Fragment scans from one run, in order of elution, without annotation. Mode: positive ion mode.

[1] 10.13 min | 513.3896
```text
87.0404,0.02
89.0576,0.01
101.0693,0.01
139.0308,0.01
147.0384,0.25
148.0749,0.01
186.0070,0.01
197.2221,0.01
212.9062,0.02
221.1415,0.02
230.0308,0.02
247.1181,0.02
327.2109,0.01
396.2090,0.01
402.9523,0.01
411.3458,0.01
427.3466,0.01
467.3659,0.01
469.3271,0.02
469.4673,0.02
471.0118,0.02
471.2356,0.01
471.2865,0.01
501.7901,0.01
504.4644,0.02
510.3982,0.04
511.4607,0.02
513.3895,1.00
```

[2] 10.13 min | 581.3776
```text
133.0863,0.04
147.0391,0.19
148.0473,0.05
192.0931,0.04
217.8103,0.04
255.1564,0.05
284.2943,0.05
309.0745,0.04
404.2248,0.06
417.2063,0.04
464.1005,0.05
494.2515,0.05
513.3893,1.00
514.3894,0.32
515.3936,0.18
535.5010,0.05
579.3938,0.07
581.3842,0.11
```

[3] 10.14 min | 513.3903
```text
101.0733,0.03
133.0864,0.01
141.1733,0.02
147.0387,0.22
148.0413,0.03
165.0399,0.01
233.0342,0.02
256.2409,0.01
294.0663,0.01
295.8074,0.02
339.3584,0.01
377.4563,0.02
411.3232,0.07
412.3259,0.02
438.3803,0.01
442.9472,0.01
465.1861,0.01
466.9818,0.01
467.4097,0.01
470.4078,0.01
510.3073,0.01
510.3894,0.01
510.8653,0.01
511.2513,0.02
511.4027,0.01
511.4365,0.01
511.5138,0.01
513.3900,1.00
```

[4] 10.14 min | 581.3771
```text
147.0390,0.25
175.1284,0.04
282.2752,0.04
513.3908,1.00
514.3835,0.16
515.3917,0.11
537.1041,0.04
578.4752,0.05
581.3813,0.38
```

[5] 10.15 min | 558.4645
```text
87.0412,0.49
124.0847,0.42
131.1147,0.32
159.1361,0.32
161.0955,0.33
165.0944,1.00
166.0936,0.43
177.0748,0.38
190.0872,0.61
191.0965,0.31
201.0790,0.45
214.1068,0.48
279.1453,0.36
284.2953,0.39
292.1438,0.45
338.0227,0.39
386.3945,0.36
426.3469,0.33
461.3453,0.38
469.3318,0.49
489.1550,0.33
510.3354,0.31
512.4464,0.50
514.4039,0.85
515.3250,0.37
515.3948,0.35
538.4495,0.35
554.4990,0.42
```

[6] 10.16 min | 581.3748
```text
87.0463,0.09
147.0395,0.31
173.0185,0.05
204.1358,0.04
207.9856,0.05
236.2324,0.08
252.2661,0.05
283.2717,0.05
301.1648,0.05
311.2921,0.06
331.2249,0.05
454.9931,0.05
513.3889,1.00
514.3896,0.37
514.9973,0.05
561.5386,0.06
566.4735,0.04
578.4086,0.06
581.3788,0.39
```

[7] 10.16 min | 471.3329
```text
97.1017,0.04
135.1164,0.07
157.1231,0.05
163.1549,0.08
171.1396,0.05
187.0350,0.07
191.1065,0.04
197.0808,0.09
230.9830,0.05
379.0053,0.03
391.2077,0.05
426.3313,0.05
451.4642,0.05
468.2230,0.04
468.4325,0.11
469.2295,0.05
469.3335,0.07
471.3261,1.00
```

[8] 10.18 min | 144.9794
```text
121.9659,1.00
131.9605,0.10
144.9818,0.25
```

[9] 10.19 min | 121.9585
```text
103.9560,1.00
```

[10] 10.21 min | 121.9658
```text
80.9369,0.02
121.9650,1.00
```

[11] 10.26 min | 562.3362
```text
115.1145,0.14
158.9459,0.12
165.0894,0.23
185.1164,0.09
227.9550,0.07
256.2336,0.08
272.1164,0.09
286.0101,0.10
310.3104,0.20
375.2018,0.09
393.1846,0.14
397.0164,0.11
430.3818,0.08
430.9166,0.12
434.9956,0.09
457.2715,0.13
515.3097,0.09
516.3361,0.17
541.5422,0.10
548.5561,0.09
554.3567,0.09
559.3334,0.07
559.3855,1.00
559.4616,0.32
559.5196,0.42
560.3808,0.45
560.4791,0.29
560.5238,0.13
```

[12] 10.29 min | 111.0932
```text
110.0514,0.08
110.0709,0.38
110.1110,0.10
111.0924,1.00
```

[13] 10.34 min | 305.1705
```text
104.0051,0.27
104.1226,0.36
105.0120,0.41
113.0613,0.33
168.0371,0.36
170.0291,0.31
190.0198,0.87
212.2436,1.00
258.0078,0.75
303.1069,0.31
303.1399,0.30
303.2163,0.39
303.3102,0.48
```

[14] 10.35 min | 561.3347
```text
90.9763,0.05
113.1333,0.07
126.0657,0.06
158.9710,0.07
165.0873,0.17
177.1257,0.07
179.0753,0.07
231.1239,0.07
233.1714,0.06
242.1029,0.05
268.8495,0.05
282.2735,0.06
307.2138,0.07
314.1962,0.06
335.1130,0.05
340.0569,0.06
372.2145,0.10
373.2192,0.11
414.3220,0.05
485.8977,0.05
515.3172,0.17
541.2469,0.06
554.1638,0.07
558.4579,0.30
559.3840,0.80
559.4374,0.14
559.5187,0.53
561.3280,1.00
```

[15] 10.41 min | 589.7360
```text
81.0293,0.08
115.1165,0.07
117.0889,0.08
128.9490,0.08
147.0074,0.08
173.1516,0.06
177.1627,0.10
200.1223,0.09
269.2303,0.08
277.0674,0.06
277.2206,0.06
289.2494,0.06
297.2038,0.05
301.1625,0.07
311.2240,0.06
312.2905,0.06
330.2373,0.11
351.2709,0.05
380.9913,0.06
425.9617,0.08
437.8080,0.07
506.9924,0.08
545.3647,0.08
552.8262,0.07
582.4392,0.11
587.0390,0.06
587.4200,0.33
587.5463,1.00
```

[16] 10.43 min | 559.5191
```text
87.0450,0.06
90.9754,0.06
107.9670,0.04
136.0549,0.08
148.0853,0.07
161.0204,0.05
162.0517,0.06
178.0786,0.08
190.0162,0.04
223.0650,0.05
229.0502,0.07
234.0792,0.09
246.1411,0.04
298.9724,0.05
307.2919,0.05
313.1947,0.06
328.1228,0.04
352.1699,0.07
357.0681,0.05
361.4396,0.04
423.2247,0.04
429.3671,0.04
489.2856,0.05
515.3245,0.05
541.4339,0.04
557.3588,0.04
557.5910,0.06
559.5222,1.00
```

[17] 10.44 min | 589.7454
```text
115.1130,0.09
119.0835,0.10
123.1177,0.10
162.9980,0.15
184.8875,0.07
189.9165,0.16
204.1223,0.08
214.1516,0.30
231.1917,0.13
267.1709,0.11
301.2224,0.15
315.0522,0.07
327.3346,0.08
333.2059,0.09
451.3616,0.08
524.3229,0.07
525.2996,0.07
525.3604,0.13
528.9670,0.13
541.3969,0.07
545.2780,0.07
546.9809,0.10
563.3782,0.08
572.8853,0.11
573.4169,0.08
587.4095,0.30
587.5538,0.61
589.7427,1.00
```

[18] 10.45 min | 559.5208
```text
87.0418,0.01
90.9774,0.01
117.0875,0.01
140.9601,0.02
145.0993,0.01
151.0112,0.01
152.9649,0.01
163.1464,0.01
190.0847,0.01
247.1304,0.01
261.1788,0.02
279.1954,0.01
290.9534,0.01
423.6865,0.01
427.1512,0.01
429.3827,0.02
443.3130,0.01
461.2341,0.01
493.8532,0.01
499.0147,0.01
517.1995,0.01
538.5469,0.02
556.3362,0.03
556.8649,0.01
557.3115,0.02
557.3586,0.02
557.4138,0.02
559.5193,1.00
```

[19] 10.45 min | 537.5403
```text
101.0731,0.04
129.0695,0.05
148.0085,0.06
159.1147,0.05
169.0401,0.09
200.9752,0.05
211.2069,0.07
223.0911,0.05
226.9545,0.05
230.9912,0.04
256.2618,0.12
257.2798,0.07
270.1525,0.05
281.2936,0.19
282.2779,1.00
283.2707,0.23
283.9366,0.06
284.2719,0.04
299.3065,0.12
300.3088,0.12
355.0747,0.04
355.3056,0.05
372.1090,0.05
445.2459,0.06
479.3162,0.06
518.4425,0.08
523.4598,0.04
535.3314,0.08
```

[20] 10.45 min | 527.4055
```text
85.1001,0.04
90.9717,0.03
101.0694,0.07
147.0407,0.30
190.0194,0.06
191.0155,0.06
195.1213,0.04
203.1785,0.05
226.9552,0.06
251.2346,0.04
334.1806,0.07
354.2103,0.03
362.2838,0.04
405.2275,0.03
425.3239,0.06
457.1071,0.03
466.2527,0.04
482.1113,0.03
524.2852,0.03
525.2297,0.08
525.2872,0.17
525.4150,0.05
527.4041,1.00
```

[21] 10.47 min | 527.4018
```text
121.0645,0.07
133.0849,0.11
147.0420,0.14
161.0518,0.10
190.9032,0.06
226.9416,0.13
287.1340,0.07
320.9683,0.07
343.0509,0.05
344.9962,0.05
362.9356,0.05
393.0132,0.07
394.0868,0.06
425.3398,0.09
439.3652,0.06
444.3746,0.06
482.4377,0.07
487.9147,0.07
510.5199,0.07
511.3680,0.07
524.2471,0.05
524.3301,0.05
525.0081,0.05
525.2866,0.20
525.3520,0.06
527.4030,1.00
```

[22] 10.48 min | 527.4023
```text
85.0576,0.04
87.0442,0.06
101.0716,0.04
134.0298,0.04
147.0147,0.10
147.0354,0.10
161.1335,0.04
191.9055,0.03
258.2675,0.04
288.1670,0.03
322.9663,0.04
327.2066,0.07
362.1515,0.05
398.7588,0.03
405.1892,0.04
410.3419,0.03
425.3417,0.08
440.3552,0.03
468.4089,0.04
481.2847,0.04
524.3384,0.04
525.2846,0.16
525.3495,0.04
525.6153,0.09
525.8405,0.05
527.4034,1.00
```

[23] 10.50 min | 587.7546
```text
206.0791,0.56
214.1595,0.58
234.1312,0.46
276.0242,0.46
283.2807,0.51
301.2193,0.60
304.2152,0.74
305.3773,0.53
307.3051,0.58
401.4621,1.00
409.2578,1.00
441.9942,0.95
466.3327,0.49
467.2999,0.63
516.9499,0.53
519.9606,0.49
525.2900,0.56
527.4107,0.56
539.5355,0.79
543.4023,0.84
545.3701,0.49
561.3792,0.65
565.8539,0.49
584.3903,0.65
585.4549,0.53
585.7100,0.86
```

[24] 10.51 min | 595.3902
```text
133.0225,0.35
165.0902,0.11
247.2065,0.05
286.7957,0.06
299.3184,0.07
310.3127,0.07
319.2818,0.07
324.9911,0.05
327.3468,0.09
343.1520,0.09
429.3661,0.15
430.3801,0.06
433.1866,0.06
475.2445,0.05
503.7714,0.09
507.3161,0.07
526.2022,0.09
526.4283,0.06
527.4019,1.00
528.4034,0.07
529.4189,0.05
535.2461,0.06
592.4235,0.11
592.9332,0.05
593.3066,0.07
593.4387,0.11
593.8575,0.08
595.3932,0.31
```

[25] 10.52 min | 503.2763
```text
89.0574,0.06
165.0915,0.09
172.1093,0.07
187.0080,0.07
191.1027,0.07
227.0833,0.07
348.1474,0.08
368.9845,0.06
394.1285,0.07
437.2016,0.05
438.1959,0.05
457.2630,0.10
458.2734,0.06
460.3783,0.10
500.3598,0.07
500.4495,0.07
501.3453,0.45
501.7630,0.05
503.2802,1.00
```

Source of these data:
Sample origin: Homo sapiens
Instrument: maXis impact HD
Preparation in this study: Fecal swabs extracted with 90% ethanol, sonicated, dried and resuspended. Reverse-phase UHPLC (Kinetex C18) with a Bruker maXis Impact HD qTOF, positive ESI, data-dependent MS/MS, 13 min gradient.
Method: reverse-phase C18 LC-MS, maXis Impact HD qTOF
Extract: 90% ethanol-water
Material: stool (fecal swab)
Project: American Gut Phase 1 - Metabolomics
